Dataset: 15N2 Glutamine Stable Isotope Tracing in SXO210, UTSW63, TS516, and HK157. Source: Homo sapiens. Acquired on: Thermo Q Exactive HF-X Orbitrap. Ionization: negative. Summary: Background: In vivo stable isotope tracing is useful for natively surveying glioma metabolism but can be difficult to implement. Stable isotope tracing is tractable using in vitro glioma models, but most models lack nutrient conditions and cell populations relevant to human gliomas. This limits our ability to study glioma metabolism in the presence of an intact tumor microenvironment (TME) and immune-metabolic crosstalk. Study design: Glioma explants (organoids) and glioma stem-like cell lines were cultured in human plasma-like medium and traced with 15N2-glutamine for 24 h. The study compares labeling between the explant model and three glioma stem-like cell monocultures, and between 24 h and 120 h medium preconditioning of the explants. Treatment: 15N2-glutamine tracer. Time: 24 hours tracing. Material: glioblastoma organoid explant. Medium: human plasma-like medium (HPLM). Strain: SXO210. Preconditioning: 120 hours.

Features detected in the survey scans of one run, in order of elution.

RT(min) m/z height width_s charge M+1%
12.96 307.080 5.9e4 67 - -
12.96 139.938 5.9e4 18 - -
12.96 337.899 5.4e4 26 - -
12.96 259.921 5.4e4 9 - -
12.96 417.956 5.3e4 7 - -
12.98 358.019 4.9e5 11 - -
12.98 419.988 4.3e5 9 1 10
12.98 284.041 3.9e5 11 - -
12.98 216.051 3.0e5 10 - -
12.98 196.062 2.7e5 10 - -
12.98 165.032 2.4e5 23 - -
12.98 111.009 2.2e5 14 - -
12.98 424.036 1.6e5 8 - -
12.98 321.060 7.5e4 10 - -
12.98 477.978 7.2e4 9 - -
12.98 127.001 6.8e4 76 - -
12.98 461.992 6.0e4 11 - -
13.00 165.036 1.7e5 16 - -
13.00 172.062 1.6e5 10 - -
13.00 401.982 1.4e5 14 - -
13.00 386.009 1.2e5 11 - -
13.00 440.009 1.1e5 9 - -
13.00 502.014 1.0e5 10 - -
13.00 83.025 8.9e4 9 - -
13.00 159.066 6.9e4 75 - -
13.00 261.073 6.1e4 30 - -
13.00 462.003 5.9e4 7 - -
13.00 113.061 5.4e4 44 - -
13.02 94.993 4.8e5 17 - -
13.02 191.020 4.5e5 17 - -
13.02 135.971 8.4e4 56 - -
13.02 174.041 8.1e4 9 - -
13.02 447.942 5.5e4 10 - -
13.04 225.209 2.0e5 36 - -
13.04 327.182 7.6e4 24 - -
13.04 147.030 7.0e4 56 - -
13.04 79.957 5.9e4 8 - -
13.04 139.976 5.7e4 37 - -
13.04 291.084 5.3e4 35 - -
13.05 94.994 4.1e5 6 - -
13.05 510.877 7.8e4 22 - -
13.05 123.009 7.0e4 65 - -
13.05 168.989 6.9e4 43 - -
13.05 102.056 6.3e4 32 - -
13.07 80.012 6.5e4 38 - -
13.07 155.038 5.7e4 16 - -
13.09 165.040 1.0e5 23 - -
13.09 149.945 6.0e4 15 - -
13.11 165.036 1.6e5 8 - -
13.11 352.997 7.8e4 10 - -
13.11 240.871 7.7e4 13 - -
13.11 278.929 5.7e4 31 - -
13.13 155.005 2.1e5 18 - -
13.13 196.976 1.4e5 10 - -
13.13 166.063 7.8e4 12 - -
13.15 121.006 2.0e5 9 - -
13.15 284.979 8.5e4 67 - -
13.15 242.967 7.3e4 38 - -
13.15 389.892 6.8e4 20 - -
13.15 242.985 6.6e4 61 - -
13.17 165.016 9.4e5 15 - -
13.17 78.959 3.4e5 83 - -
13.17 100.986 2.5e5 96 - -
13.17 121.037 1.1e5 15 - -
13.17 155.947 6.5e4 53 - -
13.19 335.902 6.5e4 52 - -
13.19 302.890 5.6e4 14 - -
13.19 164.036 5.6e4 24 - -
13.21 164.979 9.8e5 7 - -
13.21 123.034 1.1e5 60 - -
13.21 344.959 7.6e4 37 - -
13.23 77.040 2.3e5 6 - -
13.23 223.020 1.3e5 83 - -
13.23 166.018 9.2e4 40 - -
13.23 271.105 7.5e4 53 - -
13.23 251.947 7.4e4 55 - -
13.23 238.870 6.1e4 37 - -
13.23 137.036 5.9e4 63 - -
13.25 210.932 1.7e5 89 - -
13.25 194.910 9.8e4 23 - -
13.25 157.006 8.0e4 29 - -
13.25 282.208 7.8e4 16 - -
13.25 171.139 7.6e4 7 - -
13.25 257.925 6.2e4 29 - -
13.27 292.892 1.6e5 5 - -
13.27 233.924 8.6e4 15 - -
13.27 96.977 6.9e4 15 - -
13.27 143.916 6.1e4 25 - -
13.29 154.966 7.4e4 38 - -
13.30 99.006 1.1e6 78 - -
13.30 208.935 4.1e5 127 - -
13.30 102.020 1.9e5 73 - -
13.30 119.011 1.5e5 37 - -
13.30 163.004 6.4e4 74 - -
13.32 165.057 6.7e5 5 - -
13.32 165.025 5.3e5 7 - -
13.32 167.026 3.0e5 73 - -
13.32 77.040 2.7e5 9 - -
13.34 98.967 1.1e5 16 - -
13.34 352.997 6.7e4 30 - -
13.36 94.993 5.9e5 21 - -
13.36 165.037 2.0e5 10 - -
13.36 119.060 1.0e5 20 - -
13.36 89.026 7.7e4 43 - -
13.38 121.039 8.9e4 8 - -
13.38 154.966 7.1e4 27 - -
13.40 73.030 3.3e5 74 - -
13.40 135.045 6.3e4 40 - -
13.42 94.994 5.1e5 5 - -
13.42 72.993 1.3e5 12 - -
13.42 119.032 8.7e4 6 - -
13.42 234.976 6.3e4 27 - -
13.44 242.176 7.2e4 67 - -
13.46 164.981 1.1e6 6 1 8
13.46 165.016 8.8e5 36 1 9
13.46 83.025 1.0e5 10 - -
13.46 99.020 6.9e4 10 - -
13.46 137.035 6.2e4 12 - -
13.46 168.050 5.4e4 18 - -
13.48 165.015 9.5e5 23 1 9
13.48 76.970 2.1e5 54 - -
13.48 185.118 7.4e4 39 - -
13.48 225.004 7.2e4 12 - -
13.48 199.134 5.8e4 74 - -
13.48 131.071 5.7e4 59 - -
13.50 77.040 2.6e5 8 - -
13.52 233.979 6.4e4 15 - -
13.54 370.882 1.5e5 54 - -
13.54 286.912 8.4e4 14 - -
13.54 330.034 7.2e4 22 - -
13.54 510.877 6.0e4 51 - -
13.54 556.870 5.8e4 17 - -
13.54 299.027 5.4e4 17 - -
13.54 185.082 5.4e4 63 - -
13.55 80.917 6.4e4 29 - -
13.55 356.898 6.0e4 70 - -
13.55 226.987 5.6e4 7 - -
13.57 165.030 2.1e5 13 - -
13.57 300.491 5.5e4 15 - -
13.57 410.929 5.3e4 37 - -
13.59 94.993 7.3e5 8 - -
13.59 137.941 3.2e5 158 - -
13.59 201.026 1.7e5 232 - -
13.59 92.975 9.8e4 28 - -
13.61 123.902 4.0e5 106 - -
13.61 77.040 2.4e5 7 - -
13.61 155.004 2.2e5 28 - -
13.61 125.900 1.5e5 72 - -
13.61 157.051 9.6e4 24 - -
13.61 196.904 7.8e4 10 - -
13.61 90.010 6.8e4 58 - -
13.61 149.945 6.7e4 67 - -
13.61 261.073 6.1e4 16 - -
13.61 328.985 6.0e4 22 - -
13.61 112.004 5.9e4 14 - -
13.61 138.028 5.4e4 14 - -
13.63 94.993 6.4e5 6 - -
13.63 116.973 1.1e5 49 - -
13.63 434.928 7.7e4 14 - -
13.63 155.038 6.4e4 31 - -
13.65 116.935 1.0e5 20 - -
13.65 96.977 7.0e4 16 - -
13.65 318.922 6.0e4 5 - -
13.67 124.040 1.2e5 13 - -
13.67 312.172 6.6e4 62 - -
13.67 286.917 6.3e4 13 - -
13.67 116.072 6.0e4 9 - -
13.67 278.929 5.8e4 25 - -
13.67 209.934 5.6e4 44 - -
13.69 121.055 3.5e5 7 - -
13.69 121.039 1.2e5 9 - -
13.71 74.025 2.8e5 65 - -
13.71 77.040 2.5e5 8 - -
13.71 140.986 7.2e4 7 - -
13.71 153.031 6.6e4 23 - -
13.71 224.166 6.4e4 39 - -
13.71 238.109 6.4e4 104 - -
13.71 130.087 5.9e4 8 - -
13.71 323.038 5.9e4 43 - -
13.73 99.007 7.4e5 7 - -
13.73 165.028 1.8e5 34 - -
13.73 137.035 5.8e4 7 - -
13.75 132.982 1.8e5 108 - -
13.75 438.901 5.3e4 51 - -
13.77 165.009 2.0e5 7 - -
13.77 233.979 6.2e4 21 - -
13.77 78.919 6.2e4 34 - -
13.79 165.023 9.0e5 207 - -
13.79 238.892 8.8e5 14 - -
13.79 165.002 2.2e5 8 - -
13.79 260.874 1.2e5 10 - -
13.79 194.910 8.9e4 27 - -
13.79 140.035 7.1e4 24 - -
13.79 96.977 7.0e4 17 - -
13.79 281.249 6.6e4 64 - -
13.81 121.054 3.6e5 8 - -
13.81 127.897 7.1e4 38 - -
13.81 242.967 5.3e4 64 - -
13.82 165.002 2.2e5 18 - -
13.82 99.009 7.2e4 16 - -
